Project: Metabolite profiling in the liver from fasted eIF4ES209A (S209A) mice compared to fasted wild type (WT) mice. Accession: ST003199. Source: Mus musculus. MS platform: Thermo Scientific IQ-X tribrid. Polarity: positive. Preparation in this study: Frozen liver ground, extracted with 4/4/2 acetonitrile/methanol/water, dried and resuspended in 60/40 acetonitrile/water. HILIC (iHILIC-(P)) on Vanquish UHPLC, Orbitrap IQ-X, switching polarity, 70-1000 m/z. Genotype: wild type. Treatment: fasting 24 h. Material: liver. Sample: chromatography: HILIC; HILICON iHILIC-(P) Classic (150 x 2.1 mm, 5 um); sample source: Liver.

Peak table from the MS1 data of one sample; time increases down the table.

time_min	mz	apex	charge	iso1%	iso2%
1.49	333.300	4.1e5	-	-	-
1.49	658.510	3.8e5	-	-	-
1.49	496.273	3.7e5	-	-	-
1.49	452.395	3.0e5	-	-	-
1.49	854.569	2.9e5	-	-	-
1.49	204.105	2.7e5	-	-	-
1.49	522.286	2.0e5	-	-	-
1.49	424.364	1.9e5	-	-	-
1.49	584.473	1.8e5	-	-	-
1.49	355.285	1.8e5	-	-	-
1.49	571.429	1.8e5	-	-	-
1.49	345.229	1.8e5	-	-	-
1.49	352.321	1.7e5	-	-	-
1.49	325.201	1.2e5	-	-	-
1.49	309.206	1.1e5	-	-	-
1.49	337.237	1.0e5	-	-	-
1.49	229.143	1.0e5	-	-	-
1.49	353.269	8.2e4	-	-	-
1.49	269.175	7.3e4	-	-	-
1.52	828.552	3.6e5	-	-	-
1.52	418.244	3.4e5	-	-	-
1.52	796.584	3.0e5	-	-	-
1.52	794.605	1.8e5	-	-	-
1.52	789.612	1.4e5	-	-	-
1.52	211.075	1.3e5	-	-	-
1.52	371.243	1.2e5	-	-	-
1.52	253.180	1.1e5	-	-	-
1.52	798.597	8.2e4	-	-	-
1.54	105.033	1.3e5	-	-	-
1.54	225.091	1.3e5	-	-	-
1.56	159.065	4.0e5	-	-	-
1.56	89.731	3.1e5	-	-	-
1.56	213.148	1.5e5	-	-	-
1.56	230.175	1.5e5	-	-	-
1.56	87.177	9.2e4	-	-	-
1.56	195.891	7.0e4	-	-	-
1.59	189.640	3.0e5	-	-	-
1.59	87.063	2.8e5	-	-	-
1.59	189.646	2.3e5	-	-	-
1.59	258.206	2.1e5	-	-	-
1.59	87.065	2.0e5	-	-	-
1.59	84.063	1.8e5	-	-	-
1.59	195.640	1.3e5	-	-	-
1.59	86.727	1.1e5	-	-	-
1.59	189.897	1.1e5	-	-	-
1.59	752.522	1.0e5	-	-	-
1.59	195.646	1.0e5	-	-	-
1.59	706.538	9.8e4	-	-	-
1.59	244.154	9.8e4	-	-	-
1.59	768.589	9.4e4	-	-	-
1.59	795.570	8.9e4	-	-	-
1.59	520.258	8.7e4	-	-	-
1.59	87.175	7.4e4	-	-	-
1.59	86.729	7.3e4	-	-	-
1.59	89.844	7.1e4	-	-	-
1.59	403.139	7.0e4	-	-	-
1.59	195.897	6.0e4	-	-	-
1.59	207.101	5.8e4	-	-	-
1.59	267.159	5.5e4	-	-	-
1.59	81.394	4.7e4	-	-	-
1.59	87.511	4.5e4	-	-	-
1.59	81.170	3.7e4	-	-	-
1.61	190.089	2.4e5	-	-	-
1.61	84.061	2.3e5	-	-	-
1.61	211.133	1.7e5	-	-	-
1.61	189.891	1.3e5	-	-	-
1.61	728.523	1.2e5	-	-	-
1.61	239.164	1.2e5	-	-	-
1.61	84.508	1.2e5	-	-	-
1.61	800.578	1.0e5	-	-	-
1.61	181.122	8.6e4	-	-	-
1.61	362.236	8.2e4	-	-	-
1.61	167.107	7.2e4	-	-	-
1.61	211.169	6.9e4	-	-	-
1.61	197.117	6.6e4	-	-	-
1.61	225.148	6.4e4	-	-	-
1.61	279.170	6.1e4	-	-	-
1.61	251.164	5.8e4	-	-	-
1.61	179.143	5.0e4	-	-	-
1.61	704.520	4.9e4	-	-	-
1.61	189.137	4.8e4	-	-	-
1.61	803.543	4.4e4	-	-	-
1.64	293.109	4.1e5	-	-	-
1.64	546.283	3.7e5	1	31	-
1.64	774.563	3.4e5	1	42	19
1.64	184.060	3.2e5	-	-	-
1.64	758.504	3.0e5	-	-	-
1.64	526.314	2.6e5	1	31	-
1.64	772.548	2.2e5	1	57	-
1.64	337.274	1.7e5	-	-	-
1.64	109.101	1.5e5	-	-	-
1.64	406.201	1.3e5	-	-	-
1.64	121.101	1.3e5	-	-	-
1.64	782.501	1.1e5	-	-	-
1.64	638.329	9.8e4	-	-	-
1.64	246.170	8.8e4	-	-	-
1.64	197.154	8.4e4	-	-	-
1.64	87.177	8.0e4	-	-	-
1.64	139.112	8.0e4	-	-	-
1.64	169.122	5.8e4	-	-	-
1.64	209.117	5.7e4	-	-	-
1.64	87.289	4.6e4	-	-	-
1.64	796.549	4.6e4	-	-	-
1.64	179.106	4.3e4	-	-	-
1.64	800.619	4.1e4	-	-	-
1.64	193.159	4.0e4	-	-	-
1.66	251.185	4.1e5	-	-	-
1.66	341.305	3.9e5	1	26	-
1.66	826.594	2.1e5	1	48	-
1.66	123.080	2.0e5	-	-	-
1.66	581.308	1.9e5	-	-	-
1.66	337.146	1.9e5	-	-	-
1.66	218.154	1.6e5	-	-	-
1.66	798.563	1.5e5	1	59	-
1.66	790.559	1.5e5	-	-	-
1.66	478.262	1.4e5	-	-	-
1.66	666.433	1.3e5	-	-	-
1.66	822.564	1.1e5	1	75	-
1.66	674.439	1.1e5	-	-	-
1.66	579.292	1.1e5	-	-	-
1.66	852.609	1.0e5	-	-	-
1.66	850.596	9.7e4	-	-	-
1.66	824.577	9.7e4	-	-	-
1.66	599.319	9.6e4	-	-	-
1.66	163.133	8.0e4	-	-	-
1.66	569.310	7.9e4	-	-	-
1.66	676.454	7.6e4	-	-	-
1.66	690.470	6.1e4	-	-	-
1.66	101.060	5.0e4	-	-	-
1.66	664.455	5.0e4	-	-	-
1.66	770.531	4.5e4	-	-	-
1.66	141.091	4.2e4	-	-	-
1.68	271.079	3.7e5	1	23	-
1.68	573.303	2.5e5	-	-	-
1.68	265.155	2.5e5	-	-	-
1.68	313.274	2.2e5	-	-	-
1.68	563.265	1.7e5	1	48	-
1.68	115.075	1.6e5	-	-	-
1.68	678.470	1.5e5	1	51	-
1.68	731.604	1.4e5	-	-	-
1.68	636.423	1.2e5	-	-	-
1.68	385.274	1.1e5	-	-	-
1.68	199.133	1.1e5	-	-	-
1.68	648.423	9.4e4	-	-	-
1.68	242.175	7.0e4	-	-	-
1.68	813.683	6.7e4	-	-	-
1.68	680.485	6.2e4	-	-	-
1.68	634.408	6.1e4	-	-	-
1.68	638.403	5.7e4	-	-	-
1.68	529.295	5.2e4	-	-	-
1.68	330.203	5.1e4	-	-	-
1.68	137.096	5.0e4	-	-	-
1.71	192.102	4.0e5	-	-	-
1.71	564.359	3.0e5	1	31	-
1.71	230.211	2.2e5	-	-	-
1.71	622.407	2.1e5	1	44	-
1.71	480.405	1.9e5	-	-	-
1.71	123.117	1.8e5	-	-	-
1.71	482.421	1.7e5	-	-	-
1.71	468.405	1.6e5	-	-	-
1.71	620.392	1.2e5	-	-	-
1.71	652.412	1.1e5	-	-	-
1.71	97.065	1.0e5	-	-	-
1.71	729.589	1.0e5	-	-	-
1.71	78.174	8.1e4	-	-	-
1.71	288.192	7.0e4	-	-	-
1.71	183.101	6.9e4	-	-	-
1.71	365.208	6.8e4	-	-	-
1.71	155.107	6.4e4	-	-	-
1.71	239.139	6.0e4	-	-	-
1.71	107.085	5.7e4	-	-	-
1.71	662.439	5.5e4	-	-	-
1.71	227.164	5.1e4	-	-	-
1.71	99.080	5.0e4	-	-	-
1.73	456.405	4.1e5	1	33	-
1.73	325.166	3.8e5	-	-	-
1.73	608.390	3.7e5	1	27	-
1.73	593.333	3.6e5	1	32	-
1.73	466.389	3.0e5	-	-	-
1.73	675.543	2.7e5	1	56	-
1.73	232.136	2.7e5	-	-	-
1.73	638.439	2.5e5	1	39	-
1.73	217.155	2.5e5	-	-	-
1.73	86.096	1.4e5	-	-	-
1.73	478.389	1.4e5	-	-	-
1.73	608.465	1.3e5	-	-	-
1.73	227.128	1.1e5	-	-	-
1.73	606.375	1.1e5	-	-	-
1.73	237.123	9.2e4	-	-	-
1.73	666.387	8.9e4	-	-	-
1.73	304.284	7.2e4	-	-	-
1.73	554.255	7.0e4	-	-	-
1.73	458.363	6.3e4	-	-	-
1.73	289.177	6.3e4	-	-	-
1.73	185.627	5.0e4	-	-	-
1.76	440.374	3.6e5	-	-	-
1.76	212.164	3.1e5	-	-	-
1.76	474.358	3.0e5	-	-	-
1.76	442.389	3.0e5	-	-	-
1.76	132.102	2.6e5	-	-	-
1.76	258.279	2.5e5	-	-	-
1.76	193.143	2.5e5	-	-	-
1.76	580.434	2.2e5	1	35	-
1.76	217.078	2.2e5	-	-	-
1.76	450.270	2.2e5	-	-	-
1.76	468.369	2.1e5	1	28	-
1.76	500.279	2.0e5	-	-	-
1.76	464.387	1.9e5	-	-	-
1.76	538.281	1.7e5	1	38	-
1.76	427.390	1.6e5	-	-	-
1.76	122.096	1.6e5	-	-	-
1.76	438.298	1.5e5	-	-	-
1.76	472.342	1.4e5	-	-	-
1.76	464.314	1.3e5	-	-	-
1.76	158.096	1.1e5	-	-	-
1.76	578.419	8.6e4	-	-	-
1.76	438.358	7.9e4	-	-	-
1.76	224.128	7.8e4	-	-	-
1.76	189.113	6.4e4	-	-	-
1.76	383.218	4.6e4	-	-	-
1.76	245.138	4.4e4	-	-	-
1.76	112.085	4.2e4	-	-	-
1.78	995.599	3.2e5	1	34	-
1.78	997.615	2.9e5	1	52	-
1.78	468.309	2.0e5	-	-	-
1.78	207.159	1.5e5	-	-	-
1.78	223.154	1.4e5	-	-	-
1.78	208.064	1.2e5	-	-	-
1.78	133.330	5.5e4	-	-	-
1.80	444.384	3.9e5	1	24	-
1.80	399.359	3.6e5	-	-	-
1.80	572.370	2.0e5	-	-	-
1.80	993.584	1.7e5	-	-	-
1.80	371.229	1.4e5	-	-	-
1.80	436.355	1.1e5	-	-	-
1.80	690.352	9.6e4	-	-	-
1.80	727.388	9.5e4	-	-	-
1.80	226.144	8.0e4	-	-	-
1.83	216.123	4.1e5	-	-	-
1.83	412.342	3.3e5	-	-	-
1.83	322.847	2.9e5	-	-	-
1.83	536.371	2.5e5	-	-	-
1.83	580.272	2.4e5	-	-	-
1.83	237.911	2.4e5	-	-	-
1.83	194.139	2.4e5	-	-	-
1.83	356.280	2.3e5	-	-	-
1.83	234.134	2.1e5	-	-	-
1.83	326.844	2.1e5	-	-	-
1.83	121.966	2.0e5	-	-	-
1.83	327.201	2.0e5	-	-	-
1.83	476.277	1.9e5	-	-	-
1.83	506.359	1.8e5	-	-	-
1.83	103.955	1.8e5	-	-	-
1.83	431.371	1.6e5	-	-	-
1.83	413.778	1.4e5	-	-	-
1.83	233.149	1.4e5	-	-	-
1.83	142.084	1.3e5	-	-	-
1.83	142.087	1.0e5	-	-	-
1.83	123.964	8.5e4	-	-	-
1.83	288.253	6.6e4	-	-	-
1.85	131.091	4.1e5	-	-	-
1.85	452.277	4.0e5	1	34	-
1.85	977.655	3.7e5	1	38	-
1.85	131.095	3.3e5	-	-	-
1.85	430.368	3.0e5	-	-	-
1.85	480.344	3.0e5	-	-	-
1.85	272.258	2.2e5	-	-	-
1.85	566.323	1.8e5	-	-	-
1.85	420.311	1.3e5	-	-	-
1.85	131.342	1.2e5	-	-	-
1.85	136.084	1.2e5	-	-	-
1.85	131.345	1.1e5	-	-	-
1.85	100.085	9.0e4	-	-	-
1.85	106.087	6.5e4	-	-	-
1.88	386.327	4.1e5	-	-	-
1.88	973.624	2.1e5	-	-	-
1.88	298.274	1.9e5	-	-	-
1.88	189.123	1.3e5	-	-	-
1.90	196.097	4.0e5	-	-	-
1.90	949.624	3.8e5	1	47	-
1.90	130.084	3.3e5	-	-	-
1.90	130.087	3.3e5	-	-	-
1.90	508.376	2.8e5	-	-	-
1.90	502.329	1.5e5	-	-	-
1.90	466.351	1.2e5	-	-	-
1.90	130.588	1.2e5	-	-	-
1.90	113.300	1.2e5	-	-	-
1.90	130.590	1.2e5	-	-	-
1.90	130.337	1.0e5	-	-	-
1.92	558.261	2.3e5	-	-	-
1.92	112.852	2.1e5	-	-	-
1.92	499.260	2.0e5	-	-	-
1.92	371.315	1.1e5	-	-	-
1.92	470.385	1.1e5	-	-	-
1.92	158.117	1.0e5	-	-	-
1.95	124.334	3.9e5	-	-	-
1.95	104.107	3.8e5	-	-	-
1.95	124.337	3.4e5	-	-	-
1.95	110.296	3.1e5	-	-	-
1.95	110.188	3.1e5	-	-	-
1.95	145.032	2.4e5	-	-	-
1.95	392.280	2.2e5	-	-	-
1.95	110.299	1.9e5	-	-	-
1.95	493.445	1.8e5	-	-	-
1.95	110.408	1.4e5	-	-	-
1.95	130.335	1.3e5	-	-	-
1.95	112.854	1.2e5	-	-	-
1.97	228.051	2.4e5	-	-	-
1.97	356.262	1.9e5	-	-	-
1.97	464.336	1.4e5	-	-	-
1.97	790.538	1.3e5	1	33	-
1.97	145.985	1.1e5	-	-	-
2.00	358.296	1.9e5	-	-	-
2.02	114.091	3.9e5	-	-	-
2.02	438.321	3.9e5	-	-	-
2.02	237.911	1.6e5	-	-	-
2.02	280.097	9.6e4	-	-	-
2.02	356.280	9.5e4	-	-	-
2.02	812.609	9.4e4	-	-	-
2.02	740.522	8.7e4	-	-	-
2.02	778.537	5.4e4	-	-	-
2.02	326.378	4.4e4	-	-	-
2.05	240.232	4.2e5	1	17	-
2.05	203.139	3.3e5	-	-	-
2.05	366.264	2.3e5	-	-	-
2.05	138.091	1.9e5	-	-	-
2.05	460.379	1.8e5	-	-	-
2.05	239.106	1.5e5	-	-	-
2.05	330.246	1.4e5	-	-	-
2.05	766.534	1.0e5	-	-	-
2.05	144.102	9.9e4	-	-	-
2.05	762.589	9.4e4	-	-	-
2.05	209.138	9.3e4	-	-	-
2.05	836.608	7.8e4	-	-	-
2.05	792.553	6.8e4	-	-	-
2.05	444.384	5.7e4	-	-	-
2.05	97.076	5.0e4	-	-	-
2.07	263.139	2.7e5	-	-	-
2.07	181.026	2.5e5	-	-	-
2.07	172.097	2.2e5	-	-	-
2.07	198.053	2.1e5	-	-	-
2.07	83.060	2.0e5	-	-	-
2.07	285.290	2.0e5	-	-	-
2.07	538.350	1.5e5	-	-	-
2.07	202.107	1.4e5	-	-	-
2.07	328.230	1.3e5	-	-	-
2.07	300.192	1.1e5	-	-	-
2.07	535.323	7.2e4	-	-	-
2.07	208.064	4.3e4	-	-	-
2.09	204.069	3.3e5	-	-	-
2.09	536.335	3.0e5	1	30	-
2.09	302.305	1.9e5	-	-	-
2.09	308.170	1.8e5	-	-	-
2.09	131.064	1.5e5	-	-	-
2.09	184.133	1.4e5	-	-	-
2.09	102.037	1.1e5	-	-	-
2.09	393.224	1.0e5	-	-	-
2.09	340.260	7.9e4	-	-	-
2.09	74.060	7.7e4	-	-	-
2.09	379.208	7.0e4	-	-	-
2.09	228.123	5.8e4	-	-	-
2.09	262.111	4.3e4	-	-	-
2.09	147.984	4.0e4	-	-	-
2.09	770.568	3.6e4	-	-	-
2.09	137.071	3.2e4	-	-	-
2.12	512.335	4.0e5	1	27	-
2.12	218.139	2.9e5	-	-	-
2.12	373.274	2.4e5	-	-	-
2.12	355.263	2.1e5	-	-	-
2.12	275.048	1.7e5	-	-	-
2.12	606.348	1.4e5	-	-	-
2.12	270.315	1.3e5	-	-	-
2.12	340.248	1.2e5	-	-	-
2.12	330.264	1.1e5	-	-	-
2.12	466.316	1.0e5	-	-	-
2.12	237.123	8.6e4	-	-	-
2.12	678.363	8.3e4	-	-	-
2.12	430.296	8.1e4	-	-	-
2.12	250.155	7.3e4	-	-	-
2.12	110.060	5.4e4	-	-	-
2.12	288.253	4.8e4	-	-	-
2.12	109.076	4.4e4	-	-	-
2.14	161.092	3.8e5	-	-	-
2.14	187.108	3.7e5	-	-	-
2.14	315.264	2.6e5	-	-	-
2.14	430.317	2.4e5	-	-	-
2.14	133.086	2.4e5	-	-	-
2.14	330.203	2.2e5	-	-	-
2.14	314.181	1.9e5	-	-	-
2.14	281.107	1.8e5	-	-	-
2.14	174.055	1.2e5	-	-	-
2.14	562.279	1.1e5	-	-	-
2.14	262.165	8.8e4	-	-	-
2.14	164.037	8.0e4	-	-	-
2.14	152.071	6.7e4	-	-	-
2.14	242.175	6.5e4	-	-	-
2.14	167.107	5.7e4	-	-	-
2.14	141.091	5.6e4	-	-	-
2.14	166.086	5.2e4	-	-	-
2.14	212.106	4.7e4	-	-	-
